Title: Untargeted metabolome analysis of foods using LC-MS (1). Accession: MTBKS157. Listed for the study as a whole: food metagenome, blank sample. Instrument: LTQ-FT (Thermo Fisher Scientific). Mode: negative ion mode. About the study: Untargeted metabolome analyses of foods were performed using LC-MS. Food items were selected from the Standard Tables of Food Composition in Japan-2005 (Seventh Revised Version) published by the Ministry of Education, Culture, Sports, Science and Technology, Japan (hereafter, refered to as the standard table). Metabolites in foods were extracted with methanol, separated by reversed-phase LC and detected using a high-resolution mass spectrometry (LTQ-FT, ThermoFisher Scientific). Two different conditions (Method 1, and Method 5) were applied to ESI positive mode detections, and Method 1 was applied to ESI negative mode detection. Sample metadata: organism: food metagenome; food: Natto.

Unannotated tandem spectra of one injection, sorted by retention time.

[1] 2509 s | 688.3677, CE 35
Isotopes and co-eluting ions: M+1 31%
mzs = { 479.352,644.449,645.385,670.442 };
intensities = { 32,1000,333,21 };

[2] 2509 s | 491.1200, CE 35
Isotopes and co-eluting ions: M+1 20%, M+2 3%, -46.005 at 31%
mzs = { 249.124,262.207,267.180,283.151,315.222,390.359,429.330,431.334,445.217,447.412,461.443,472.165,473.351 };
intensities = { 29,22,60,1000,22,53,39,20,177,418,28,26,146 };

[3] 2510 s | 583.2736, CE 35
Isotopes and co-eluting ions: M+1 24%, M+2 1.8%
mzs = { 284.267,298.205,340.372,343.256,397.348,521.335,538.417,539.442,552.424,565.289 };
intensities = { 27,21,33,36,597,28,70,51,22,1000 };

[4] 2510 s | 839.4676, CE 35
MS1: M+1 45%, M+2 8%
mzs = { 277.224,308.321,389.306,404.350,433.299,462.451,479.412,530.454,561.396,583.501,627.369,628.419,733.566,794.524,795.538,820.500,821.412 };
intensities = { 151,34,27,21,36,22,31,115,22,40,1000,54,78,23,82,38,77 };

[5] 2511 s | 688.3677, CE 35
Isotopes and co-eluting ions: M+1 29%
mzs = { 479.370,644.446,645.407,670.405 };
intensities = { 35,1000,293,20 };

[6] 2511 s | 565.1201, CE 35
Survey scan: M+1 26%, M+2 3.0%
mzs = { 173.030,190.997,193.125,197.033,261.181,265.178,323.074,327.067,341.051,367.072,368.214,371.051,372.218,385.111,389.043,397.201,460.327,530.339,547.104,548.329 };
intensities = { 99,25,55,62,135,42,34,122,102,1000,79,774,62,23,93,40,45,21,84,98 };

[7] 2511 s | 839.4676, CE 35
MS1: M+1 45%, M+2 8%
mzs = { 277.163,278.193,308.309,376.318,389.354,422.438,433.301,462.286,479.398,486.338,530.296,531.349,561.357,583.440,627.419,628.449,733.497,734.566,795.531,796.493,821.594,822.619 };
intensities = { 147,25,38,20,27,32,36,24,25,21,142,40,31,28,1000,356,86,35,97,45,87,67 };

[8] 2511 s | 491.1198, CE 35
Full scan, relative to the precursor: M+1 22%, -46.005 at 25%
mzs = { 249.152,262.092,267.110,283.163,376.238,390.307,410.249,429.277,444.709,445.352,447.305,461.313,472.236,473.268 };
intensities = { 25,25,49,1000,24,68,30,36,69,147,515,47,82,193 };

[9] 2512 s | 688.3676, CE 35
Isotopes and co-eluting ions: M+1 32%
mzs = { 479.359,644.438,645.447 };
intensities = { 32,1000,279 };

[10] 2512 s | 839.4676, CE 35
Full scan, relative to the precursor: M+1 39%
mzs = { 277.207,278.245,308.158,376.385,389.334,404.323,433.337,462.289,479.382,486.489,530.403,531.473,583.498,627.397,628.399,733.497,734.513,795.494,796.576,821.525,822.393 };
intensities = { 150,39,34,21,27,32,26,21,27,26,131,23,25,1000,317,70,33,106,41,69,64 };

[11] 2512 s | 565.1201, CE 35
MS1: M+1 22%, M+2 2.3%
mzs = { 172.979,191.053,193.154,197.068,261.208,265.156,323.142,327.127,341.153,367.103,368.110,371.060,372.135,389.096,397.096,530.269,547.205,548.195 };
intensities = { 79,29,49,55,91,36,27,132,65,1000,78,802,80,54,32,21,66,51 };

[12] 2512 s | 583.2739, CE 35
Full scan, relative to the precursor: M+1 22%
mzs = { 284.130,298.277,340.241,343.283,397.284,521.497,538.402,539.422,565.292 };
intensities = { 35,23,37,28,647,31,97,44,1000 };

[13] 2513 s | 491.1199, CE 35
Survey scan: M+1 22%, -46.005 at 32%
mzs = { 267.138,283.101,390.347,428.997,445.214,447.305,461.407,472.315,473.320 };
intensities = { 22,1000,31,37,284,158,23,56,100 };

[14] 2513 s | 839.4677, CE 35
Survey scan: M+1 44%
mzs = { 277.207,278.127,308.319,376.290,389.394,422.326,433.308,479.407,486.466,530.384,531.438,561.513,583.544,627.370,628.408,733.513,734.531,795.585,796.603,821.434,822.511 };
intensities = { 144,23,36,24,33,25,43,22,26,133,29,25,30,1000,338,81,42,114,48,74,60 };

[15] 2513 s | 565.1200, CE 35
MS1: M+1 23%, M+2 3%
mzs = { 172.937,191.050,193.049,197.103,261.281,265.138,323.230,327.163,341.004,367.108,368.099,371.051,372.127,385.254,389.150,397.316,522.297,547.035,548.340 };
intensities = { 83,20,57,62,78,53,35,123,43,1000,63,794,55,23,90,23,25,82,54 };

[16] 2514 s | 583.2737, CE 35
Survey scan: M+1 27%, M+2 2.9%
mzs = { 284.076,340.322,343.259,397.322,454.414,521.325,538.402,539.428,565.265 };
intensities = { 25,31,33,620,32,43,92,55,1000 };

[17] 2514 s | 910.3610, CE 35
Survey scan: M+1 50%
mzs = { 821.552,865.553,866.577,874.222,892.281 };
intensities = { 117,25,22,129,1000 };

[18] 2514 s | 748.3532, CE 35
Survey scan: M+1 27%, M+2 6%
mzs = { 306.971,378.180,413.223,441.377,454.100,477.541,488.451,601.228,666.278,730.461,731.462 };
intensities = { 24,22,20,20,28,25,27,24,26,1000,27 };

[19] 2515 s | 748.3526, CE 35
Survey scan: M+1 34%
mzs = { 599.420,704.020,704.680,730.351 };
intensities = { 34,26,47,1000 };

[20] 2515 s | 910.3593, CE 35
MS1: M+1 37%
mzs = { 821.500,874.362,892.293 };
intensities = { 55,99,1000 };

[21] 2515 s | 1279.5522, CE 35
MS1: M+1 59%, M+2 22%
mzs = { 422.290,714.412,794.296,819.237,837.366,1217.667,1235.236,1235.871,1243.533,1260.829,1261.588 };
intensities = { 26,28,32,116,20,55,48,48,125,128,1000 };

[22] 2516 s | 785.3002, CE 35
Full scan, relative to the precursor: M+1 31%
mzs = { 635.345,670.446,740.554,741.455,754.459,755.369,766.605,767.392,768.373 };
intensities = { 138,28,31,104,130,49,182,1000,32 };

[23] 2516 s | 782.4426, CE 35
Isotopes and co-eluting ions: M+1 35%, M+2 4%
mzs = { 338.156,355.242,396.363,426.371,469.395,493.396,523.337,621.423,651.352,667.503,735.648,738.525,752.477,763.884,764.514,765.507 };
intensities = { 33,38,74,25,98,35,27,64,27,35,21,30,1000,32,341,65 };

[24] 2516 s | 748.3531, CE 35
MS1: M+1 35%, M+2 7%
mzs = { 599.449,704.451,730.336,731.344 };
intensities = { 40,45,1000,25 };

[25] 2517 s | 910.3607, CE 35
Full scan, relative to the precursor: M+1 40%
mzs = { 821.526,874.375,892.296 };
intensities = { 106,140,1000 };

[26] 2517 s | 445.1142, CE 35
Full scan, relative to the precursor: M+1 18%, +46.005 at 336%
mzs = { 268.137,282.083,283.101,325.130,400.339,430.294 };
intensities = { 74,323,1000,107,62,32 };

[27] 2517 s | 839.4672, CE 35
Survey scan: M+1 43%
mzs = { 277.123,278.181,308.324,423.333,434.321,480.436,530.389,531.382,532.456,562.632,584.392,627.368,628.444,629.395,630.516,734.507,735.601,779.566,796.542,797.473,822.477,823.544 };
intensities = { 140,61,35,22,30,26,57,110,23,25,29,313,1000,217,26,95,27,39,97,68,62,91 };

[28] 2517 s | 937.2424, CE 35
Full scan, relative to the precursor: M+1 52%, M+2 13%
mzs = { 342.208,639.860,700.462,807.516,821.047,822.659,871.624,874.677,875.603,888.442,890.904,892.432,893.546,900.374,901.368,905.643,906.521,907.667,918.442,919.464,920.484 };
intensities = { 67,40,21,46,20,22,23,23,23,23,27,142,114,73,59,35,64,31,1000,562,37 };

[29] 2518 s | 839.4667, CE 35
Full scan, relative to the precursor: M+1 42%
mzs = { 277.177,278.166,308.292,309.255,376.447,433.334,434.203,487.363,530.348,531.409,532.452,562.445,584.522,627.382,628.382,629.444,733.797,734.589,779.386,796.470,797.546,822.485,823.424 };
intensities = { 151,75,39,28,20,38,33,22,60,125,24,26,30,371,1000,232,31,86,37,116,66,93,109 };

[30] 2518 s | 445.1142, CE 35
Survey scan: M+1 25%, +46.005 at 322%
mzs = { 268.185,282.194,283.119,325.122,400.402,430.202 };
intensities = { 64,360,1000,101,42,26 };

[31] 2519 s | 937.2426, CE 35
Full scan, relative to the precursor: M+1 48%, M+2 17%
mzs = { 342.293,777.418,807.527,821.416,822.486,874.514,875.582,888.650,892.434,893.488,900.375,901.424,902.361,905.687,906.599,907.580,909.960,914.867,918.446,919.447,920.521 };
intensities = { 52,21,44,23,37,49,31,20,154,106,65,51,26,43,59,48,22,39,1000,623,34 };

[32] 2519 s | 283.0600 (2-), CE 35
mzs = { 268.039 };
intensities = { 1000 };

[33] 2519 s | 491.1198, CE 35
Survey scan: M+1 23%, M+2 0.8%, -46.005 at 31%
mzs = { 181.118,223.165,249.092,267.127,267.860,275.197,281.056,282.284,283.133,290.264,345.237,360.229,375.174,376.365,390.188,402.297,404.468,407.287,429.337,430.323,431.139,439.284,447.307,448.313,461.323,462.411,473.219,474.273 };
intensities = { 42,46,42,277,136,73,68,81,376,45,60,79,41,178,314,50,64,62,95,91,47,98,591,277,103,104,1000,267 };

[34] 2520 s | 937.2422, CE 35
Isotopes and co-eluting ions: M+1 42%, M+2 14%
mzs = { 342.216,639.490,700.364,746.593,807.478,808.550,821.622,822.625,874.558,875.538,888.519,892.524,893.481,894.629,897.083,900.371,901.430,906.435,907.572,910.665,914.175,915.330,918.479,919.416,921.838 };
intensities = { 69,21,24,22,42,28,24,27,54,35,21,160,121,37,24,59,54,93,42,23,23,35,1000,665,27 };

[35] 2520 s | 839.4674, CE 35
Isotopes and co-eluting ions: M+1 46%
mzs = { 277.155,278.125,308.226,389.397,404.361,405.314,423.444,433.384,434.374,463.369,480.422,530.368,531.450,532.391,562.471,584.473,627.385,628.399,629.456,734.562,735.482,779.500,796.523,797.563,822.508,823.526 };
intensities = { 142,79,38,29,21,29,23,35,25,32,29,63,156,22,27,38,354,1000,261,97,42,29,144,58,92,45 };

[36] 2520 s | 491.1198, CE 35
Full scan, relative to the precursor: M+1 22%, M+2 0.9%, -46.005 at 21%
mzs = { 267.330,268.305,275.123,281.174,283.125,284.082,360.303,372.088,375.162,376.345,412.778,429.117,431.906,443.765,445.345,446.230,447.488,448.441,461.275,462.330,473.236,474.330 };
intensities = { 25,30,20,26,538,1000,40,33,25,30,27,30,26,32,190,243,130,71,49,37,247,89 };

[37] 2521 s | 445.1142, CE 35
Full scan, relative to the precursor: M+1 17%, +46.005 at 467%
mzs = { 268.112,282.204,283.095,325.136,355.138,400.325,430.182 };
intensities = { 75,423,1000,95,23,52,29 };

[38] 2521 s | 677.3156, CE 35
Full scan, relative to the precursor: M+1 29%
mzs = { 528.351,658.773,659.380 };
intensities = { 23,87,1000 };

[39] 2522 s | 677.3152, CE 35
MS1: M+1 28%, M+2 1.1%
mzs = { 528.327,659.314 };
intensities = { 22,1000 };

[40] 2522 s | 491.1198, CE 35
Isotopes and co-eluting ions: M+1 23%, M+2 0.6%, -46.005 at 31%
mzs = { 283.091,284.061,445.323,446.247,447.288,448.340,461.337,473.241,474.291 };
intensities = { 589,1000,139,235,87,50,27,150,95 };

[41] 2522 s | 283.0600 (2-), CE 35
mzs = { 268.016 };
intensities = { 1000 };

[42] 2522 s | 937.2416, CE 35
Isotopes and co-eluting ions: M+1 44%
mzs = { 342.334,405.344,568.458,792.640,808.589,822.751,823.577,875.387,876.453,877.436,893.507,894.546,895.522,901.342,902.401,906.712,907.588,908.626,915.735,919.463,920.443 };
intensities = { 34,22,24,26,41,41,22,43,27,26,222,136,27,64,81,52,56,61,26,1000,712 };

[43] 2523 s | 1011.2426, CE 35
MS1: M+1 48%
mzs = { 534.229,624.289,642.215,667.351,777.527,877.594,891.583,895.533,922.086,923.350,924.658,935.665,948.277,949.440,962.346,965.938,966.567,967.562,970.546,974.403,975.483,979.533,980.432,981.613,983.853,988.550,992.512,993.468 };
intensities = { 23,37,48,24,27,34,26,29,26,23,25,28,43,67,57,37,165,126,70,66,44,140,136,91,24,43,1000,393 };

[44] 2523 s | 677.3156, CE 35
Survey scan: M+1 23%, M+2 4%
mzs = { 528.313,659.345 };
intensities = { 27,1000 };

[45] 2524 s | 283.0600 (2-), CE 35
mzs = { 268.040 };
intensities = { 1000 };

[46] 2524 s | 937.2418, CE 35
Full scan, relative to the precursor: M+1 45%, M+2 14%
mzs = { 405.153,680.303,711.515,792.714,804.943,806.475,807.471,808.517,822.630,823.648,858.449,875.526,876.589,892.980,893.645,894.679,901.440,902.289,904.558,905.680,907.226,907.973,908.638,910.836,915.817,919.511,920.440,921.457 };
intensities = { 37,21,21,37,25,22,22,29,58,23,25,30,41,36,151,178,54,62,22,25,118,24,47,30,66,1000,625,29 };

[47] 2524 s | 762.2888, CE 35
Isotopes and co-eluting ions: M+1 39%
mzs = { 486.292,501.290,597.300,615.476,632.468,633.516,646.509,647.598,660.499,687.080,699.295,700.452,717.338,718.467,725.350,726.421,727.312,730.803,731.528,732.482,743.378,744.400,745.479,752.836 };
intensities = { 26,53,23,28,59,68,51,38,23,24,97,46,365,265,75,50,24,56,68,53,1000,631,31,60 };

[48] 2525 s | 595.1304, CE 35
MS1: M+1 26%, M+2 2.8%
mzs = { 172.980,191.092,197.033,223.120,242.118,265.256,291.199,327.137,353.135,371.116,372.213,389.160,397.114,398.186,480.316,515.227,532.869,566.375,577.246,578.307 };
intensities = { 59,43,77,81,24,31,39,116,51,755,59,108,1000,33,22,26,25,22,341,141 };

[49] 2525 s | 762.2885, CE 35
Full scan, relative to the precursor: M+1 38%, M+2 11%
mzs = { 316.183,472.228,486.255,632.471,633.432,637.576,646.433,647.475,656.582,699.343,700.337,716.770,717.516,718.439,721.855,725.406,726.449,730.423,731.408,732.399,743.519,744.413,745.286,752.759,753.481 };
intensities = { 165,23,22,26,29,24,23,43,23,67,63,44,263,286,31,36,46,41,50,29,1000,767,32,98,23 };

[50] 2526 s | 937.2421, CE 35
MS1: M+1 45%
mzs = { 405.395,568.569,680.544,735.200,771.753,792.816,800.863,808.519,818.496,821.555,822.587,833.475,850.610,871.394,875.509,876.458,877.468,893.474,894.529,901.483,902.494,905.540,906.620,907.499,908.483,915.519,919.441,920.406 };
intensities = { 81,46,32,22,27,32,22,26,25,45,55,25,28,35,49,58,22,196,190,135,76,23,65,67,89,42,1000,749 };

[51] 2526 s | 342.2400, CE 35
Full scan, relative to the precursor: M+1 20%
mzs = { 115.948,129.971,211.116,223.099,225.229,236.181,238.081,241.165,280.237,282.198,298.317,324.123 };
intensities = { 28,1000,515,23,43,24,32,23,35,21,847,43 };
